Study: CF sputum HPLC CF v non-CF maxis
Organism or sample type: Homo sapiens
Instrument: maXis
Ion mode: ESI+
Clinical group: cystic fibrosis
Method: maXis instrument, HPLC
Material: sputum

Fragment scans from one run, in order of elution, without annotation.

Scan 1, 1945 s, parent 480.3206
460.268:3 358.243:4 340.291:25 339.289:100 337.276:5 313.269:3 308.294:14 266.252:4 241.028:4 181.157:6 168.143:5 153.125:3 149.131:5 135.117:14 123.116:7 123.032:4 122.026:4 121.101:5 111.079:5 109.101:8 97.100:5 95.085:9

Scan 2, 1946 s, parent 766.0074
544.316:4 522.355:3 520.325:6 519.324:29 518.321:100 497.342:3 496.342:4 460.250:4 459.247:7 184.073:5 104.107:12

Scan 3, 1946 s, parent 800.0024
659.611:4 586.315:9 544.338:4 537.319:4 535.326:5 520.328:6 519.389:3 519.327:34 518.320:100 508.987:4 459.254:5 437.200:4 263.100:5 207.204:3 184.072:5 104.107:16

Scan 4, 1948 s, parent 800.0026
796.549:8 661.250:5 620.231:7 586.347:10 586.303:10 534.305:7 527.224:8 521.321:13 520.328:12 519.324:36 518.321:100 505.173:7 502.286:7 496.349:5 460.277:8 459.254:9 446.880:7 437.192:5 262.066:8 207.212:12 104.107:28

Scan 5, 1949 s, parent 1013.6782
751.105:5 601.462:4 582.412:5 535.301:6 521.319:5 520.323:6 519.324:42 518.319:100 511.345:4 510.350:5 497.338:7 496.342:10 460.262:4 459.239:7 437.175:4 425.355:4 407.252:4 399.943:5 356.937:4 259.165:4 184.074:4 104.109:28

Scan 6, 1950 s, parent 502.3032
460.252:12 459.249:26 437.191:8 379.272:9 363.286:8 361.272:16 340.290:23 339.289:100 265.250:8 195.000:8 186.077:7 185.081:6 184.072:9 164.009:54 145.996:6 131.082:5 121.099:6 120.966:56 109.065:5 105.109:5 105.073:6 95.085:6

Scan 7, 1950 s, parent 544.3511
487.280:3 486.267:9 485.267:38 441.242:6 361.277:4 341.291:5 340.294:17 339.289:44 211.178:3 206.051:6 189.986:5 184.071:18 175.145:4 159.096:3 147.983:7 146.982:100 136.075:4 135.123:4 125.006:4 120.969:3 104.106:5 70.100:3

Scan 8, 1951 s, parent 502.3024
460.242:6 459.248:24 441.248:6 437.192:13 363.288:5 361.273:11 341.291:10 340.294:29 339.290:100 265.252:7 238.048:6 203.181:5 195.003:8 185.077:14 184.071:7 164.008:68 149.132:5 145.997:8 135.117:14 122.967:6 120.966:55 109.101:6

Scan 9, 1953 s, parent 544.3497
544.343:6 487.268:5 486.266:15 485.262:48 361.270:11 340.293:14 339.289:45 247.238:3 226.950:5 189.989:4 185.074:4 184.073:17 181.162:3 164.991:5 158.963:3 149.132:4 147.985:3 146.982:100 104.106:6

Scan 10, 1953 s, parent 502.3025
460.242:5 459.246:16 437.191:6 364.298:4 361.269:7 341.294:5 340.291:26 339.289:100 265.251:6 209.157:4 195.003:8 164.009:50 149.132:7 145.998:7 135.114:7 129.055:4 126.096:4 121.100:4 120.967:40 111.117:5 111.080:4 109.099:8

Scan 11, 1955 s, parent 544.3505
486.267:9 485.263:35 361.270:8 340.292:14 339.289:52 265.253:4 240.099:3 184.074:12 164.992:3 146.982:100 104.106:3

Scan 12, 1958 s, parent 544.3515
486.265:12 485.263:34 361.270:4 341.295:4 340.290:19 339.290:47 265.254:4 184.073:13 147.984:3 146.982:100 104.106:3

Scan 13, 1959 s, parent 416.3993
414.502:7 297.275:7 237.226:8 192.146:8 185.072:7 151.099:9 151.077:9 150.092:49 136.086:7 135.080:12 133.063:14 122.095:8 120.087:11 119.086:100 117.067:6 115.062:9 111.046:6 107.085:7 93.066:7

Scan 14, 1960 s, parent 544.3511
486.266:10 485.264:28 361.270:5 340.293:14 339.289:48 184.071:9 164.993:4 147.987:4 146.982:100 104.110:3

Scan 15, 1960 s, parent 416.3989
414.262:7 395.376:8 368.710:10 347.182:7 329.185:9 316.027:9 314.305:9 300.092:9 229.037:9 184.072:20 151.100:8 150.091:44 135.109:8 135.087:11 133.063:9 122.097:9 120.091:25 119.085:100 107.086:18

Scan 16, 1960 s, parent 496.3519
478.321:5 475.213:3 475.166:4 339.289:7 313.275:18 275.091:4 240.095:5 229.094:4 186.077:6 185.075:8 184.074:100 164.008:4 163.019:5 158.968:4 125.000:7 119.083:4 105.112:4 104.108:36 90.023:3 65.008:5 58.981:4 52.026:4

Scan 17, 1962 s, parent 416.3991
369.226:9 348.186:9 320.856:9 197.105:11 176.104:8 176.067:9 175.988:9 165.985:9 165.113:8 164.106:14 151.097:8 150.092:82 135.080:14 134.067:9 133.063:11 132.046:9 129.057:10 120.088:14 119.086:100 107.089:9 106.071:10 83.920:9

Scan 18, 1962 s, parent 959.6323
545.341:7 544.337:12 483.316:4 482.318:3 481.307:15 480.307:72 341.289:9 340.292:31 339.290:100

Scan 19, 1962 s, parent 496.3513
475.207:11 448.142:5 357.294:6 345.182:5 339.287:9 329.153:5 313.281:7 275.969:5 258.106:5 205.083:5 191.012:5 185.077:17 184.073:100 183.924:5 166.067:5 163.014:6 158.961:5 125.000:6 122.060:6 105.109:8 104.107:37 102.027:5

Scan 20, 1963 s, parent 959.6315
545.334:4 544.337:12 482.318:4 481.310:19 480.308:66 462.290:5 341.295:8 340.291:24 339.290:100

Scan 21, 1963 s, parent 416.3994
259.802:10 253.047:8 238.914:8 164.109:7 162.951:9 151.102:18 150.092:70 135.077:23 134.065:17 133.065:21 125.099:10 123.119:8 122.097:14 120.093:8 119.085:100 117.071:14 116.065:8 107.084:10 105.070:9 100.103:11 91.055:10 71.014:10

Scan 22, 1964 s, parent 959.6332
545.336:7 544.340:14 485.260:6 482.309:4 481.310:21 480.309:71 462.295:4 341.298:4 340.290:24 339.289:100

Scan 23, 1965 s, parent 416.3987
414.392:5 353.396:6 346.172:5 319.312:5 261.137:5 254.186:6 231.175:5 228.982:10 200.992:6 185.131:7 152.098:5 151.095:5 150.091:22 135.078:7 129.055:5 120.089:9 119.086:100 119.026:5 112.046:4 111.042:5 107.087:7 91.053:10

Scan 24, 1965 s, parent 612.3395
612.344:10 578.410:8 545.334:22 544.338:79 486.268:23 485.264:100 483.235:9 463.242:7 361.265:9 341.302:7 340.297:7 339.288:46 307.075:8 285.250:7 265.266:8 227.202:10 226.968:7 221.079:7 200.953:7 164.993:11 148.986:7 146.982:61

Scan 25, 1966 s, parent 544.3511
486.265:6 485.264:38 361.269:4 340.292:13 339.289:43 184.073:4 146.982:100

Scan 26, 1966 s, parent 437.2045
435.254:18 435.174:54 415.380:18 380.388:26 333.372:17 321.215:17 321.147:17 304.116:17 303.121:100 296.268:20 284.293:30 273.116:20 266.279:44 241.227:23 240.098:18 226.252:17 213.025:17 185.112:17 171.119:18 146.983:21 119.965:17 115.074:33

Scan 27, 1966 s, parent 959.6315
546.340:5 545.342:19 544.335:62 486.266:3 485.267:4 481.312:15 480.307:60 469.933:3 341.289:5 340.290:23 339.289:100 308.289:3 184.071:4

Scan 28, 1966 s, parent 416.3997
413.426:4 399.108:4 363.173:4 292.199:4 191.130:4 157.104:4 152.100:4 151.097:5 150.091:18 146.107:4 136.082:4 135.083:11 133.063:7 122.093:5 120.089:13 119.085:100 117.072:7 110.070:4 107.085:17 103.054:5 90.894:4 86.946:5

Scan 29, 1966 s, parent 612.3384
545.340:19 544.338:76 542.442:7 487.268:15 486.267:29 485.263:100 384.279:7 362.923:7 361.273:9 340.294:16 339.292:37 265.178:7 264.276:7 241.103:9 168.066:13 163.080:7 148.986:7 146.982:65 143.047:7 137.106:10 130.050:7 111.119:10

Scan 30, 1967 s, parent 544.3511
486.266:10 485.264:41 361.271:4 340.292:10 339.290:48 265.256:4 184.073:5 147.986:4 146.982:100

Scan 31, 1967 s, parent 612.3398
545.340:19 544.338:79 487.266:6 486.271:17 485.264:100 435.759:6 400.333:5 371.292:6 362.280:5 361.276:14 354.249:5 340.290:6 339.290:35 338.294:5 240.104:5 186.077:6 171.137:6 168.064:5 164.993:8 158.961:6 147.986:9 146.982:47

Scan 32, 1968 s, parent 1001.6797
686.445:3 561.315:3 545.336:5 544.344:7 525.266:3 524.367:9 524.275:7 523.356:34 522.355:100 522.278:3 518.327:6 502.294:4 362.935:3 342.001:3 185.076:6 184.073:45 104.110:6

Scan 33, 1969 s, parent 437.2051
433.674:9 380.381:20 341.270:8 321.146:10 304.128:8 303.121:100 302.826:8 294.092:8 285.301:7 284.292:13 267.285:13 266.284:42 261.873:9 260.094:15 227.874:8 226.254:15 205.260:7 203.031:11 179.018:9 173.978:8 160.071:9 98.986:9

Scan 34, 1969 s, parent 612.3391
546.341:10 545.404:8 545.340:34 544.334:100 487.266:8 486.266:28 485.265:96 463.224:6 378.239:5 361.270:11 339.289:33 339.191:5 295.191:5 278.926:5 264.268:5 226.941:5 164.992:5 158.958:5 147.985:5 146.982:54 138.053:12 104.106:6

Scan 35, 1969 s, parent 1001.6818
591.382:5 545.342:11 544.330:16 525.283:4 524.355:19 524.272:7 523.357:31 522.628:6 522.354:100 518.301:5 500.279:5 498.899:5 485.270:4 482.361:5 479.079:5 467.776:5 422.114:5 339.284:7 226.946:4 185.077:5 184.073:54 109.098:5

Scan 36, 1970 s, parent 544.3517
486.267:9 485.264:37 361.271:4 340.292:11 339.289:45 146.982:100

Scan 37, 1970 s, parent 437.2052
435.171:15 321.137:19 304.129:18 303.122:100 299.177:11 284.292:16 280.229:10 267.282:15 260.100:24 259.097:31 241.218:15 228.937:10 226.250:13 221.054:18 201.105:11 184.072:10 171.004:14 155.008:14 146.983:11 129.079:11 110.996:12 99.061:14

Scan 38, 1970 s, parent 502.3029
460.244:9 459.248:36 459.169:6 441.243:8 437.191:13 361.271:8 341.294:11 340.293:23 339.289:100 265.251:5 195.005:15 183.097:5 164.008:54 153.124:6 145.994:5 138.135:5 137.095:6 123.077:4 121.101:8 120.966:39 111.114:7 95.086:6

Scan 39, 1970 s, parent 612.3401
546.343:10 545.340:30 544.335:79 488.254:5 487.269:11 486.268:36 485.263:100 484.669:5 360.182:5 344.926:5 340.290:9 339.286:36 282.136:5 270.991:5 221.100:5 206.052:5 203.954:5 170.028:5 157.061:5 146.982:80 104.104:9 58.090:5

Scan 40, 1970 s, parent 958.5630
887.061:6 680.314:7 620.845:6 612.333:4 546.340:8 545.341:41 544.335:100 523.360:5 522.358:11 485.874:5 485.263:19 481.312:5 480.307:19 463.302:5 438.196:4 437.212:5 370.235:5 340.297:14 339.290:19 309.299:5 184.072:5 104.113:6

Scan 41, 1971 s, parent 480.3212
340.292:25 339.290:100 309.295:4 308.291:12 265.252:5 247.242:8 184.071:4 149.133:7 135.117:10 129.090:3 121.102:7 111.116:3 109.102:7 95.087:4

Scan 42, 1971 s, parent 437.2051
380.386:5 364.261:13 364.052:11 321.146:14 304.125:21 303.118:100 289.108:8 266.285:33 259.731:9 259.090:10 247.104:10 241.217:18 229.086:14 226.252:24 184.880:8 173.020:8 155.015:9 154.948:13 146.984:8 136.084:10 136.058:8 98.986:10

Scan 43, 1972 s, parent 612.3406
556.385:6 546.343:9 545.340:23 544.338:72 543.276:5 487.265:9 486.267:33 485.262:100 386.261:5 361.271:6 340.298:12 339.287:12 332.907:5 311.326:6 265.774:6 184.075:5 173.140:6 164.990:13 146.981:58 138.055:9 92.043:5 86.099:5

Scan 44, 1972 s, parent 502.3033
461.259:5 460.248:15 459.244:56 441.243:7 438.186:6 437.194:12 363.285:6 361.276:14 340.292:25 339.288:100 337.272:8 265.254:8 260.103:6 247.241:8 226.953:7 211.209:8 195.004:23 164.009:45 145.997:10 120.966:57 109.099:5 97.100:6

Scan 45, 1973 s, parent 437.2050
406.165:34 399.240:30 369.211:29 364.269:32 321.154:36 304.126:32 303.120:79 284.292:43 266.285:58 260.090:51 259.091:47 244.261:29 241.219:100 230.130:27 226.253:55 173.017:26 157.056:30 156.017:29 154.997:26 147.980:26 123.117:31 115.074:32

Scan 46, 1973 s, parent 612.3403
545.337:18 544.336:56 487.262:13 486.269:14 485.264:100 417.088:5 375.098:6 362.273:9 342.295:7 339.291:27 333.161:5 327.161:6 314.929:5 264.272:5 237.073:9 200.069:6 178.045:6 156.084:5 148.072:7 146.982:63 137.871:6 104.106:7

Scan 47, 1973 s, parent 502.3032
460.250:33 459.248:100 446.265:8 441.238:14 379.281:13 363.293:9 361.273:23 341.304:8 340.292:22 339.289:83 203.178:6 195.001:16 177.995:7 176.994:9 166.007:6 164.009:58 163.106:7 145.996:12 134.101:6 133.109:7 120.966:53 95.084:10

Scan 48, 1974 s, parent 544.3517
486.266:13 485.263:43 340.292:13 339.290:54 146.982:100 104.108:4

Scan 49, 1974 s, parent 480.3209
340.292:21 339.289:100 337.273:5 308.294:14 265.251:4 247.240:6 205.191:3 198.054:4 184.081:5 177.163:3 163.147:5 155.006:4 153.127:5 151.149:3 149.132:4 137.133:4 136.122:4 135.116:4 121.102:9 109.101:12 97.102:4

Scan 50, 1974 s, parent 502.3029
460.253:25 459.249:83 445.276:8 441.238:14 437.197:13 379.277:13 363.290:12 361.272:16 341.291:10 340.293:9 339.291:100 337.271:10 195.003:26 182.017:9 171.115:7 164.008:35 163.146:8 129.051:9 123.117:8 120.966:51 107.969:7 107.084:10

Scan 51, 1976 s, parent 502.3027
461.245:8 460.253:16 459.249:100 445.262:11 441.237:20 437.190:9 379.281:13 361.275:9 340.295:20 339.289:93 337.266:10 265.251:9 195.002:26 176.991:13 164.008:48 158.969:11 145.997:9 133.103:8 121.098:10 120.966:58 119.083:9 104.107:8

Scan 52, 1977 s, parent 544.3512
487.268:5 486.266:22 485.262:77 460.252:4 459.250:4 441.233:4 361.274:5 341.293:4 340.291:13 339.289:51 266.255:4 247.245:4 189.989:4 184.075:8 164.995:3 158.964:4 149.135:5 147.985:7 146.981:100 113.100:3 110.091:3 104.108:19

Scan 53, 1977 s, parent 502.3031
461.253:12 460.251:30 459.247:100 445.268:8 441.241:7 379.282:11 363.291:9 362.298:4 361.270:14 340.291:17 339.289:72 265.259:6 195.002:23 182.023:6 176.993:6 164.008:20 145.997:17 135.118:4 120.965:28 119.087:5 109.101:5 104.105:5

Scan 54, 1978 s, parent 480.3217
340.293:23 339.289:100 309.296:4 308.295:12 265.254:5 248.245:4 216.066:3 184.071:6 149.132:3 124.999:4 109.101:6 104.107:9

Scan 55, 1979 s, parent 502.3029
461.251:7 460.249:14 459.246:100 445.276:7 442.236:5 441.237:16 380.285:5 379.279:18 363.283:5 361.265:10 341.299:6 340.293:23 339.290:60 195.003:19 176.993:10 164.009:10 147.119:5 145.998:14 131.086:5 121.100:16 120.966:26 119.087:7

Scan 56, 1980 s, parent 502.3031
461.257:4 460.250:21 459.247:100 445.268:7 442.239:7 441.236:17 379.280:8 363.291:4 362.280:3 361.272:5 340.293:12 339.289:48 247.243:4 195.002:19 176.993:4 164.007:9 147.117:3 146.982:4 145.997:8 121.099:5 120.966:22 104.106:5

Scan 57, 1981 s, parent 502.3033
461.252:4 460.249:15 459.247:100 446.273:4 445.267:15 442.239:4 441.239:9 379.281:11 361.268:3 340.293:11 339.290:46 195.003:16 176.990:5 164.007:12 158.961:3 145.997:8 138.979:3 121.101:4 120.966:18

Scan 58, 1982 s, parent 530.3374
391.316:16 390.307:42 389.303:100 387.290:12 335.026:9 264.262:23 246.227:10 222.184:10 189.167:11 184.071:19 179.068:10 149.133:10 147.116:25 146.980:12 137.134:10 135.116:11 133.104:9 129.071:10 121.103:9 109.098:8 107.087:24 95.087:10

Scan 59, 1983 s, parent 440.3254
355.256:10 314.143:7 299.290:7 284.293:34 268.275:9 267.285:36 266.284:100 245.049:8 244.263:32 242.254:8 242.216:8 241.216:9 227.259:12 226.286:11 226.252:30 174.015:9 173.021:10 155.010:31 142.030:26 124.016:14 114.032:7 98.985:43

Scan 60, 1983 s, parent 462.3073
421.259:11 420.305:6 420.257:24 419.255:100 417.242:13 402.240:8 401.238:14 396.202:6 385.277:5 340.291:9 339.284:32 277.106:6 255.221:6 181.088:6 177.999:6 176.992:14 164.006:6 145.999:22 139.057:5 120.966:17 112.086:7 109.065:6

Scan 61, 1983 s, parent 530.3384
471.222:8 391.316:10 390.310:20 389.366:7 389.305:100 389.209:8 388.285:7 358.309:11 333.269:7 216.064:6 194.157:6 184.071:12 177.165:10 173.131:7 149.133:11 147.110:7 135.119:11 121.100:13 119.085:9 107.086:12 105.071:13 104.104:12

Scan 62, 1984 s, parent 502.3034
461.253:5 460.249:20 459.248:100 445.268:16 441.240:13 380.289:5 379.280:9 361.270:5 340.293:9 339.288:38 195.003:17 176.994:6 164.008:9 145.997:5 120.967:15 104.108:10

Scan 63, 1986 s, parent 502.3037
460.252:20 459.249:100 446.272:7 445.268:21 442.239:3 441.236:18 379.282:5 361.276:3 340.292:13 339.289:26 195.002:15 164.008:9 145.998:6 120.966:14 104.107:4
